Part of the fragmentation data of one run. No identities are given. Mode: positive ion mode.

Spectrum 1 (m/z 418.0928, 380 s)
194.039 3
213.079 2
222.065 3
234.032 5
235.040 6
237.038 3
248.048 20
249.055 10
250.058 6
251.055 4
252.058 3
262.062 6
264.062 4
290.096 4
337.236 3
380.118 66
381.120 19
382.116 66
383.119 11
384.112 8
416.095 68
418.093 100

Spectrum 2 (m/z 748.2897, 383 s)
333.203 100
334.207 12
335.218 5
337.101 17
400.082 11
402.098 30
403.106 6
404.097 15
405.096 4
436.059 18
437.063 15
438.075 77
439.076 22
440.073 72
442.069 18

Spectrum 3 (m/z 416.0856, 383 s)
194.036 9
217.029 8
232.052 13
233.060 11
248.049 7
249.054 13
250.063 9
260.046 24
262.063 10
274.062 12
275.072 14
276.070 10
277.069 8
288.084 8
337.234 11
378.103 46
379.108 10
380.113 74
381.118 14
382.113 21
414.079 76
416.081 100

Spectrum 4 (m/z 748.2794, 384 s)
207.105 3
333.204 100
334.205 23
337.232 4
400.083 13
401.086 3
402.097 17
403.112 4
404.095 5
436.060 47
437.064 9
438.062 45
439.067 8
440.072 25
442.069 4

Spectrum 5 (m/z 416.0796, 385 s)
194.035 6
197.082 7
207.098 17
232.055 6
233.059 7
248.049 8
249.055 10
260.048 25
261.056 11
262.053 8
274.063 10
275.070 22
276.070 6
277.067 10
337.235 14
378.102 62
379.106 19
380.106 54
381.111 6
382.111 14
414.078 97
416.080 100

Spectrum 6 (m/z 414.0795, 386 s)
207.099 14
232.051 9
233.061 5
248.046 9
249.053 5
250.064 7
260.048 24
261.053 10
262.051 9
274.061 14
275.071 20
276.068 5
277.068 7
328.113 5
333.199 5
337.233 23
338.240 7
378.102 48
379.107 11
380.109 34
381.107 9
414.080 100

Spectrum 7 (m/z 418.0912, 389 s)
145.054 6
160.075 59
161.080 10
188.073 6
216.102 7
228.101 8
235.043 6
248.047 10
250.058 8
252.135 7
260.047 6
324.092 9
325.098 6
326.090 12
380.117 97
381.120 26
382.115 79
383.118 9
384.111 13
385.116 7
416.092 100
418.091 99

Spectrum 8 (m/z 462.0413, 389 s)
105.072 8
187.063 8
194.050 6
214.087 6
228.103 22
253.143 6
278.000 9
291.998 13
293.003 9
293.996 10
294.999 10
296.009 6
336.046 7
371.055 6
424.064 55
425.071 12
426.066 36
427.066 11
428.061 11
429.075 5
460.045 59
462.042 100

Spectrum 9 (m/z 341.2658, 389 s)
185.135 7
227.188 8
264.228 13
341.265 100

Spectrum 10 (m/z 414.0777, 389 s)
148.075 5
160.076 34
187.095 5
188.108 5
194.034 6
201.077 4
214.087 7
216.103 9
235.039 5
248.045 6
249.059 5
260.043 7
261.058 6
274.061 7
275.071 6
324.090 11
337.231 7
378.101 17
380.117 100
381.119 20
382.116 5
414.077 31

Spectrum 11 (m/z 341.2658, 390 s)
105.039 4
227.176 3
264.231 22
325.221 3
341.266 100

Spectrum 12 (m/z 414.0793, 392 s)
160.076 7
194.036 4
197.083 5
228.103 4
232.051 8
234.060 4
248.047 9
249.055 6
260.047 22
261.054 6
262.060 7
274.064 10
275.070 15
276.074 4
324.094 5
337.237 5
378.103 42
379.104 11
380.114 41
381.120 5
382.109 7
414.079 100

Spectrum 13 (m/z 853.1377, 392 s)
400.084 11
402.092 16
403.112 7
404.096 8
406.094 3
436.061 97
436.136 5
437.065 13
438.062 100
439.061 31
439.297 4
440.062 42
441.065 6
442.066 9
443.070 4
851.147 6

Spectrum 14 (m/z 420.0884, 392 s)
160.076 23
161.080 8
196.033 4
201.082 4
214.086 4
215.095 7
215.129 5
248.043 4
251.047 5
262.044 4
276.067 7
277.064 7
324.092 5
367.083 4
380.112 13
381.121 10
382.114 44
383.115 14
384.112 5
417.082 5
418.087 100
420.086 46

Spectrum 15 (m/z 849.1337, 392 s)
400.084 10
402.094 4
436.061 100
437.061 17
438.060 57
439.063 11
440.064 7
537.231 4

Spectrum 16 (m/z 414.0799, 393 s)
194.035 5
232.052 7
233.061 4
234.033 4
235.038 13
237.035 3
246.031 3
248.047 23
249.054 12
250.061 8
260.049 9
261.053 5
262.063 12
274.065 4
275.071 8
276.072 4
290.091 3
324.097 3
378.104 19
379.107 4
380.114 24
414.080 100

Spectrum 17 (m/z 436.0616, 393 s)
109.099 9
123.082 13
137.097 7
139.114 7
151.117 4
179.144 6
193.195 8
207.172 9
221.190 100
319.227 13
400.088 5
402.100 18
404.094 7
421.257 6
436.061 98

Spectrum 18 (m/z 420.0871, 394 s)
145.054 6
160.074 9
214.082 6
228.099 6
236.029 9
237.036 6
248.048 8
249.053 6
250.048 11
251.052 7
251.133 5
263.070 5
264.060 7
277.068 5
380.115 11
382.113 23
383.117 9
384.112 10
417.082 14
418.081 100
418.143 4
420.087 32

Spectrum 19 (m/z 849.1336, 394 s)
400.084 5
402.101 7
430.238 3
435.207 5
436.062 100
436.280 5
437.066 15
438.058 63
439.061 15
440.062 12

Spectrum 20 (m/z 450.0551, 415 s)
161.095 4
194.035 4
221.189 12
234.068 3
235.040 10
245.059 4
248.048 16
249.055 12
250.062 10
251.055 4
262.062 14
264.063 4
290.093 8
292.094 4
319.218 3
396.070 3
414.078 100
415.083 22
416.076 76
417.078 11
418.069 8
450.056 84

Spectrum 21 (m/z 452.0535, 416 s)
194.036 8
208.053 3
221.190 7
235.038 7
236.043 3
248.047 17
249.053 15
250.059 8
251.053 5
262.062 12
264.060 6
290.093 5
414.080 78
415.083 21
416.077 98
417.078 19
418.074 27
419.076 5
450.057 45
452.054 100

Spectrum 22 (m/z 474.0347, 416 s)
436.062 100
437.061 20
438.058 96
439.061 24
440.056 22
441.056 6
442.054 3
472.036 9
474.034 42

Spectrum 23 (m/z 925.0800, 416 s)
436.060 100
437.064 20
438.058 79
439.061 19
440.054 22
441.059 4
472.037 61
473.040 16
474.035 84
475.037 15
476.033 31
477.034 8
478.028 6
925.076 4

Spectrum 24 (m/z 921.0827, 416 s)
436.061 100
437.063 25
438.059 70
439.060 9
440.056 8
472.038 81
473.042 19
474.035 72
475.037 11
476.033 13
921.084 3

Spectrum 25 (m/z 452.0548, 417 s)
194.036 3
235.040 8
248.048 18
249.055 10
250.058 6
251.053 4
262.063 11
264.061 4
290.094 5
414.080 80
415.082 17
416.078 100
417.080 21
418.074 25
419.077 3
450.057 53
452.054 92

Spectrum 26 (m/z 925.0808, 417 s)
436.062 94
437.063 23
438.058 100
439.060 19
440.055 28
441.056 4
472.038 63
473.041 15
474.035 99
475.038 22
476.031 39
477.034 8
478.027 6
923.085 4
925.083 4

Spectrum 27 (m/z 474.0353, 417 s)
436.061 100
437.064 30
438.057 100
439.060 18
440.057 28
441.054 4
472.035 13
474.034 33

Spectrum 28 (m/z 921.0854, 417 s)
436.061 100
437.064 13
438.058 52
439.061 8
440.057 5
472.038 74
473.040 16
474.035 68
475.038 7
476.031 12

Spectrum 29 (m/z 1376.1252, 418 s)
436.061 83
437.064 28
438.058 84
439.062 17
440.056 22
441.057 4
472.038 57
473.041 16
474.035 100
475.038 18
476.033 36
477.035 9
478.031 6
921.084 7
922.084 4
923.083 22
924.084 16
925.079 41
926.083 14
927.078 19
928.080 9
929.075 7

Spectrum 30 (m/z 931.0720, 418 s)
406.066 4
436.059 32
437.062 16
438.057 100
439.062 54
440.056 92
441.058 19
442.058 16
472.038 11
473.044 6
474.035 83
475.036 25
476.033 94
477.036 42
478.030 33
479.032 15
479.249 5
480.034 3
927.085 4
928.089 5
929.081 7
931.067 4

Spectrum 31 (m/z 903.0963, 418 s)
414.079 24
415.082 9
416.077 30
417.081 5
418.073 5
450.056 59
451.058 14
452.053 100
453.055 17
454.050 36
455.052 9
456.047 5

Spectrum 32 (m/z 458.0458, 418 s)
196.035 8
201.162 4
237.040 6
238.042 6
248.048 7
249.051 4
250.047 13
251.048 17
252.058 11
264.059 11
265.070 7
292.090 5
417.077 18
418.072 71
419.075 51
419.147 6
420.074 25
421.073 16
455.053 50
455.404 5
456.047 100
458.044 11

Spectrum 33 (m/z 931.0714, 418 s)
436.060 42
436.144 3
437.060 9
438.059 100
439.062 29
440.056 67
441.058 24
442.053 13
443.053 4
443.280 3
472.040 6
474.034 70
475.038 26
476.031 97
477.034 27
478.029 42
479.033 4
479.310 3
480.027 5
927.074 5
928.086 4
929.068 5

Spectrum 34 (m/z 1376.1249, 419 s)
436.060 87
437.065 19
438.058 100
439.062 14
440.055 25
441.059 6
472.038 77
473.040 22
474.036 91
475.037 20
476.031 40
477.036 8
478.030 6
921.081 8
922.087 5
923.082 33
924.083 16
925.077 48
926.084 16
927.076 24
928.082 10
929.076 6

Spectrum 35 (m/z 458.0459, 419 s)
210.048 10
236.044 6
237.039 13
238.036 7
249.051 10
250.049 13
251.049 13
252.053 15
253.059 6
263.073 7
264.061 14
293.095 9
416.074 6
417.081 29
418.072 78
419.078 44
420.072 38
421.077 8
454.045 6
455.054 30
456.047 100
458.046 23

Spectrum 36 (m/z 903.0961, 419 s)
414.079 39
415.082 5
416.075 27
417.077 12
418.074 9
450.055 75
451.059 20
452.053 100
453.056 14
454.051 40
455.052 11
456.047 8

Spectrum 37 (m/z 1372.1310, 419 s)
436.061 100
437.067 19
438.058 67
439.060 12
440.054 13
472.038 93
473.040 19
474.035 81
475.039 21
476.033 24
477.030 4
921.086 24
922.090 6
923.084 46
924.086 18
925.079 28
926.083 17
927.078 8
929.063 3

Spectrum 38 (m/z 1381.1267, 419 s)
436.060 49
437.064 11
438.059 100
439.059 27
440.055 47
441.058 10
442.054 9
472.036 35
473.041 13
474.033 83
475.037 36
476.031 65
477.033 22
478.028 18
923.079 9
924.083 9
925.079 26
926.084 14
927.075 41
928.070 23
929.073 16
931.074 10

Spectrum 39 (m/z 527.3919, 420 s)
436.058 3
527.393 100

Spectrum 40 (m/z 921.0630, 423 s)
434.042 68
435.047 6
436.054 80
437.054 18
438.058 55
439.059 17
440.054 16
441.053 5
454.042 6
470.019 56
471.018 16
471.235 5
472.029 100
473.026 21
474.030 82
475.029 12
476.030 21
477.027 6
921.060 5

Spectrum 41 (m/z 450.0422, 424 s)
211.099 7
232.052 11
235.039 10
248.047 17
249.053 18
250.059 10
260.048 27
261.050 11
262.061 16
274.060 12
275.071 27
276.072 8
277.065 8
412.062 60
413.065 15
414.068 75
415.071 17
416.072 65
417.074 10
418.071 8
448.039 47
450.042 100

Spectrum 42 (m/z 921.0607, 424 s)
297.179 5
434.044 55
435.048 14
435.962 6
436.058 100
436.136 5
437.056 24
438.057 80
439.063 20
440.054 11
470.020 55
471.026 20
471.246 8
472.030 70
473.027 28
473.241 8
474.032 59
475.031 17
476.028 16
478.026 5
490.023 6
921.060 6

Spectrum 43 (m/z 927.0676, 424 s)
434.041 17
435.052 7
436.057 38
437.056 16
438.056 89
439.063 22
440.053 30
441.062 8
442.055 7
470.010 7
472.025 26
473.037 17
474.031 100
475.031 33
476.029 50
477.037 13
478.033 17
478.288 6
479.026 12
923.059 5
924.057 5
925.057 6

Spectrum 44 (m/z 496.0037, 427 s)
215.091 10
228.100 22
237.993 6
267.976 7
278.984 7
280.988 9
291.995 18
293.003 10
294.000 10
294.998 6
296.007 9
306.012 15
308.011 12
458.028 49
459.031 14
460.026 98
461.029 18
462.022 36
462.115 7
463.026 7
494.004 38
496.005 100

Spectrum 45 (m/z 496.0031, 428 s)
187.066 9
213.073 10
214.084 7
215.091 16
216.093 12
228.101 18
280.987 9
291.995 18
293.003 7
293.997 17
295.000 12
306.013 14
308.012 17
336.040 7
458.029 44
459.035 8
460.027 100
461.030 30
462.026 52
463.026 11
494.006 62
496.002 99

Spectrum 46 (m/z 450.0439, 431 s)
235.039 11
248.045 21
249.054 20
250.057 7
259.071 7
260.048 17
261.053 6
262.060 13
274.063 9
275.071 17
276.071 8
277.068 11
288.078 8
412.064 47
413.066 6
414.072 68
415.074 19
416.075 57
417.076 10
418.076 7
448.040 61
450.041 100

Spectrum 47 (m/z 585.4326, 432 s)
355.281 7
585.432 100

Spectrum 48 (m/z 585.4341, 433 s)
240.086 2
355.282 6
356.291 2
585.435 100

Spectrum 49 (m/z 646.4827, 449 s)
643.477 100
644.480 53

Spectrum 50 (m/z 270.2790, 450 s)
103.076 4
131.105 3
137.132 3
186.111 5
193.193 3
211.206 18
212.204 4
229.216 100
230.220 15
247.226 18
270.279 17

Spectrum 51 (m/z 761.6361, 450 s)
140.069 8
141.108 5
144.112 5
159.079 7
236.162 8
250.184 11
262.177 91
263.181 14
267.165 7
303.184 17
323.189 7
374.301 9
392.313 100
393.315 34
394.318 9
495.371 14
496.376 7
723.574 6
724.604 5

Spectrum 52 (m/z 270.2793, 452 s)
95.084 5
101.059 3
103.079 3
109.102 4
186.113 3
193.193 3
194.199 3
209.190 4
211.204 18
212.207 3
229.216 100
230.219 14
247.226 23
248.229 5
270.280 16

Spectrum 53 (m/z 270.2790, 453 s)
158.100 5
172.096 7
186.118 6
211.206 60
229.215 100
230.219 28
247.226 24
248.223 7
270.279 41

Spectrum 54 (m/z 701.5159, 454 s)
135.084 2
277.206 2
643.476 2
699.308 2
701.516 100

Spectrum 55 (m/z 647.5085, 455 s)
115.110 7
165.126 6
221.157 6
225.184 6
277.220 6
281.222 6
423.321 7
456.366 7
643.476 19
644.478 100
645.479 54
645.599 7

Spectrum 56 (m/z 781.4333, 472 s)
115.078 3
149.063 2
607.334 3
722.431 3
781.432 100

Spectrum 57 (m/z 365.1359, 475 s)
133.085 7
151.096 100
152.101 12
198.097 4
365.139 7

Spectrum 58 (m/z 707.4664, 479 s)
337.103 4
669.493 13
670.488 6
703.454 5
703.525 6
704.455 12
704.527 9
705.468 100
707.467 62

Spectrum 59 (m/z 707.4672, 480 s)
495.314 3
669.487 7
670.487 6
689.531 3
703.455 11
703.520 9
703.582 3
704.453 10
704.531 7
705.468 100
707.465 43

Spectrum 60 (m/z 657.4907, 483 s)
161.091 7
172.097 6
351.215 4
657.491 100

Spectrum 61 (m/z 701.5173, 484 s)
701.416 4
701.518 100

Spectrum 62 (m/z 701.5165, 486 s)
249.146 7
301.135 5
319.227 5
423.326 5
431.277 4
699.548 4
701.518 100

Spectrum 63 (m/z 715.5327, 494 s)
137.094 1
337.103 2
338.110 1
502.405 1
715.532 100

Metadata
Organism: Cyanobacteria
MS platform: maXis
Study: Cyanobacteria Plate 32 33 34
